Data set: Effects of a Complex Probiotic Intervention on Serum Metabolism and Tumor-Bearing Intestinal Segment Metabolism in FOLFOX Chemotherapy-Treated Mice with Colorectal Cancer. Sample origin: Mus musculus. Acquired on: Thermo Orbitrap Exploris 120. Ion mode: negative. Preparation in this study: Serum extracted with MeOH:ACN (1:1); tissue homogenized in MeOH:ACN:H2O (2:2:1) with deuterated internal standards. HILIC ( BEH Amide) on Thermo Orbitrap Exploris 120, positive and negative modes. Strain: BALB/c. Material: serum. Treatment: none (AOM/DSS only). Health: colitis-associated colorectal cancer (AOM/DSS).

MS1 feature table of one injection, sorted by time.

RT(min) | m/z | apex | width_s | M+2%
1.85 | 604.233 | 5.1e5 | 3 | -
1.85 | 590.254 | 4.7e5 | 3 | -
1.85 | 286.103 | 4.2e5 | 4 | -
1.85 | 566.345 | 3.5e5 | 3 | -
1.85 | 615.279 | 2.9e5 | 5 | -
1.85 | 639.278 | 2.9e5 | 3 | -
1.85 | 564.329 | 2.8e5 | 3 | -
1.85 | 608.355 | 2.7e5 | 5 | -
1.85 | 624.423 | 2.6e5 | 4 | -
1.85 | 736.332 | 2.3e5 | 3 | -
1.85 | 887.681 | 2.3e5 | 6 | -
1.85 | 151.947 | 2.2e5 | 13 | -
1.85 | 234.975 | 2.0e5 | 5 | -
1.85 | 211.928 | 2.0e5 | 7 | -
1.85 | 1045.618 | 1.9e5 | 4 | -
1.85 | 552.283 | 1.9e5 | 3 | -
1.86 | 636.346 | 1.8e6 | 4 | -
1.86 | 226.082 | 8.8e5 | 4 | -
1.86 | 1019.607 | 8.1e5 | 4 | -
1.86 | 612.302 | 7.6e5 | 4 | 29
1.86 | 652.321 | 7.2e5 | 4 | -
1.86 | 155.001 | 5.8e5 | 10 | -
1.86 | 636.419 | 4.6e5 | 4 | -
1.86 | 231.076 | 4.4e5 | 3 | -
1.86 | 757.388 | 4.1e5 | 3 | -
1.86 | 628.278 | 4.0e5 | 3 | -
1.86 | 606.231 | 3.8e5 | 3 | -
1.86 | 161.081 | 3.3e5 | 3 | -
1.86 | 712.332 | 3.1e5 | 3 | -
1.86 | 494.323 | 2.7e5 | 7 | -
1.86 | 781.434 | 2.6e5 | 3 | -
1.86 | 264.056 | 2.5e5 | 3 | -
1.86 | 570.337 | 2.5e5 | 5 | -
1.86 | 297.206 | 2.3e5 | 14 | -
1.86 | 244.082 | 1.9e5 | 5 | -
1.88 | 462.297 | 1.5e6 | 4 | -
1.88 | 1097.625 | 1.3e6 | 4 | -
1.88 | 1099.626 | 9.5e5 | 3 | -
1.88 | 277.082 | 8.9e5 | 3 | -
1.88 | 995.606 | 6.8e5 | 3 | -
1.88 | 708.348 | 5.5e5 | 3 | -
1.88 | 113.024 | 5.4e5 | 16 | -
1.88 | 576.329 | 4.4e5 | 4 | -
1.88 | 588.360 | 4.3e5 | 5 | -
1.88 | 659.510 | 4.3e5 | 5 | -
1.88 | 1043.605 | 4.1e5 | 4 | -
1.88 | 537.329 | 3.8e5 | 3 | -
1.88 | 1123.632 | 3.7e5 | 7 | -
1.88 | 156.066 | 3.7e5 | 3 | -
1.88 | 528.284 | 3.6e5 | 3 | -
1.88 | 450.298 | 2.7e5 | 3 | -
1.88 | 975.635 | 2.7e5 | 3 | -
1.89 | 1073.624 | 1.3e6 | 3 | -
1.89 | 552.329 | 1.1e6 | 4 | -
1.89 | 630.373 | 8.7e5 | 3 | -
1.89 | 540.328 | 7.4e5 | 4 | -
1.89 | 98.024 | 7.4e5 | 20 | -
1.89 | 599.367 | 4.7e5 | 3 | -
1.89 | 598.370 | 4.1e5 | 5 | -
1.89 | 611.369 | 3.8e5 | 3 | -
1.89 | 217.061 | 3.7e5 | 8 | -
1.89 | 613.383 | 3.3e5 | 5 | -
1.89 | 125.899 | 3.1e5 | 13 | -
1.89 | 1067.676 | 2.6e5 | 3 | -
1.89 | 248.094 | 2.5e5 | 6 | -
1.89 | 641.088 | 2.0e5 | 9 | -
1.89 | 142.020 | 2.0e5 | 7 | -
1.89 | 1048.642 | 1.8e5 | 4 | -
1.90 | 528.307 | 1.8e6 | 4 | -
1.90 | 201.112 | 1.8e6 | 3 | -
1.90 | 604.321 | 1.7e6 | 3 | -
1.90 | 872.571 | 1.6e6 | 3 | -
1.90 | 869.550 | 1.5e6 | 3 | -
1.90 | 777.572 | 1.2e6 | 4 | -
1.90 | 1145.682 | 1.0e6 | 3 | -
1.90 | 552.307 | 1.0e6 | 5 | -
1.90 | 1169.678 | 9.9e5 | 3 | -
1.90 | 684.346 | 6.4e5 | 3 | -
1.90 | 1023.637 | 3.5e5 | 5 | -
1.90 | 186.088 | 1.8e5 | 5 | -
1.91 | 176.038 | 1.6e6 | 3 | -
1.91 | 664.378 | 1.2e6 | 3 | -
1.91 | 1103.652 | 8.3e5 | 3 | -
1.91 | 594.376 | 6.7e5 | 4 | -
1.91 | 565.360 | 5.9e5 | 5 | -
1.92 | 967.548 | 1.5e6 | 3 | -
1.92 | 101.173 | 1.0e6 | 3 | -
1.92 | 99.952 | 9.2e5 | 3 | -
1.92 | 88.004 | 2.4e5 | 16 | -
1.93 | 221.640 | 1.8e6 | 3 | -
1.93 | 253.216 | 9.5e5 | 31 | -
1.93 | 73.029 | 5.3e5 | 19 | -
1.94 | 506.324 | 1.7e6 | 5 | -
1.94 | 1123.688 | 9.5e5 | 5 | -
1.94 | 282.251 | 8.8e5 | 36 | -
1.94 | 1079.669 | 8.3e5 | 3 | -
1.95 | 600.328 | 7.8e5 | 6 | -
1.96 | 98.730 | 1.7e6 | 3 | -
1.96 | 855.497 | 1.4e6 | 3 | -
1.96 | 782.495 | 1.3e6 | 3 | -
1.96 | 1063.690 | 1.1e6 | 3 | -
1.96 | 564.330 | 7.8e5 | 3 | -
1.96 | 284.266 | 7.4e5 | 47 | -
1.96 | 676.322 | 5.2e5 | 3 | -
1.96 | 1055.658 | 3.9e5 | 3 | -
1.97 | 95.615 | 1.8e6 | 2 | -
1.97 | 576.329 | 1.3e6 | 4 | -
1.97 | 566.345 | 1.2e6 | 4 | -
1.97 | 297.097 | 1.0e6 | 3 | -
1.97 | 1043.605 | 8.5e5 | 3 | -
1.97 | 660.348 | 7.7e5 | 3 | -
1.97 | 494.323 | 6.2e5 | 3 | -
1.97 | 119.298 | 6.1e5 | 3 | -
1.97 | 136.891 | 4.9e5 | 4 | -
1.97 | 117.019 | 4.2e5 | 2 | -
1.99 | 537.329 | 1.5e6 | 4 | -
1.99 | 116.631 | 1.1e6 | 3 | -
1.99 | 103.035 | 7.6e5 | 12 | -
1.99 | 116.742 | 5.9e5 | 3 | -
1.99 | 138.587 | 5.8e5 | 3 | -
1.99 | 845.514 | 4.9e5 | 3 | -
1.99 | 435.250 | 4.4e5 | 3 | -
1.99 | 128.035 | 4.1e5 | 9 | -
1.99 | 1071.659 | 3.9e5 | 3 | -
1.99 | 121.029 | 2.7e5 | 5 | -
1.99 | 125.900 | 1.9e5 | 7 | -
2.00 | 652.321 | 1.6e6 | 3 | -
2.00 | 831.500 | 1.4e6 | 3 | -
2.00 | 1047.659 | 1.2e6 | 3 | -
2.00 | 409.234 | 1.2e6 | 5 | -
2.00 | 568.394 | 1.1e6 | 4 | -
2.00 | 119.034 | 9.9e5 | 4 | -
2.00 | 999.636 | 9.1e5 | 2 | -
2.00 | 904.563 | 6.7e5 | 3 | -
2.00 | 1131.677 | 3.3e5 | 3 | -
2.00 | 115.040 | 3.0e5 | 2 | -
2.00 | 177.040 | 2.9e5 | 4 | -
2.00 | 85.029 | 2.4e5 | 3 | -
2.00 | 191.019 | 1.6e5 | 4 | -
2.01 | 566.381 | 1.8e6 | 3 | -
2.01 | 1052.644 | 1.6e6 | 3 | -
2.01 | 494.359 | 1.5e6 | 3 | -
2.01 | 807.500 | 1.4e6 | 4 | -
2.01 | 117.055 | 1.3e6 | 3 | -
2.01 | 528.285 | 7.6e5 | 3 | -
2.01 | 498.261 | 4.8e5 | 3 | -
2.01 | 109.040 | 3.8e5 | 5 | -
2.01 | 87.045 | 3.3e5 | 2 | -
2.01 | 155.001 | 2.9e5 | 3 | -
2.01 | 641.088 | 2.7e5 | 5 | -
2.01 | 395.099 | 2.3e5 | 3 | -
2.02 | 466.293 | 1.8e6 | 3 | -
2.02 | 156.990 | 6.7e5 | 4 | -
2.02 | 810.524 | 6.5e5 | 6 | -
2.02 | 151.060 | 4.3e5 | 2 | -
2.02 | 219.175 | 3.7e5 | 27 | -
2.02 | 298.069 | 3.0e5 | 6 | -
2.02 | 604.232 | 3.0e5 | 2 | -
2.02 | 106.040 | 2.7e5 | 5 | -
2.02 | 488.089 | 2.6e5 | 4 | -
2.02 | 228.027 | 1.8e5 | 7 | -
2.03 | 947.606 | 1.3e6 | 3 | -
2.03 | 171.027 | 8.7e5 | 9 | -
2.03 | 516.321 | 8.5e5 | 3 | -
2.03 | 570.339 | 7.9e5 | 3 | -
2.03 | 582.340 | 7.1e5 | 3 | -
2.03 | 617.272 | 5.6e5 | 3 | -
2.03 | 598.371 | 3.0e5 | 5 | -
2.03 | 283.067 | 1.4e5 | 5 | -
2.03 | 267.232 | 1.2e5 | 4 | -
2.03 | 389.290 | 1.2e5 | 48 | -
2.03 | 149.046 | 1.1e5 | 5 | -
2.03 | 871.687 | 9.9e4 | 12 | -
2.04 | 564.289 | 7.2e5 | 2 | -
2.04 | 543.339 | 7.0e5 | 4 | -
2.04 | 275.057 | 6.9e5 | 3 | -
2.04 | 537.254 | 6.7e5 | 3 | -
2.04 | 474.261 | 6.0e5 | 4 | -
2.04 | 510.235 | 5.9e5 | 3 | -
2.04 | 249.078 | 5.8e5 | 3 | -
2.04 | 905.560 | 5.8e5 | 2 | -
2.04 | 580.264 | 4.8e5 | 2 | -
2.04 | 146.982 | 3.9e5 | 7 | -
2.04 | 217.052 | 3.5e5 | 3 | -
2.04 | 223.038 | 1.7e5 | 3 | -
2.04 | 261.045 | 1.6e5 | 6 | -
2.04 | 417.321 | 1.3e5 | 5 | -
2.04 | 148.979 | 1.3e5 | 5 | -
2.04 | 222.968 | 1.0e5 | 6 | -
2.04 | 959.480 | 1.0e5 | 4 | -
2.04 | 223.797 | 1.0e5 | 8 | -
2.05 | 612.386 | 1.4e6 | 5 | -
2.05 | 71.013 | 6.3e5 | 4 | -
2.05 | 450.261 | 6.2e5 | 3 | -
2.05 | 553.228 | 5.9e5 | 3 | -
2.05 | 610.370 | 4.9e5 | 5 | -
2.05 | 267.071 | 3.7e5 | 5 | -
2.05 | 632.354 | 3.6e5 | 3 | -
2.05 | 464.313 | 3.1e5 | 3 | -
2.05 | 114.024 | 2.5e5 | 7 | -
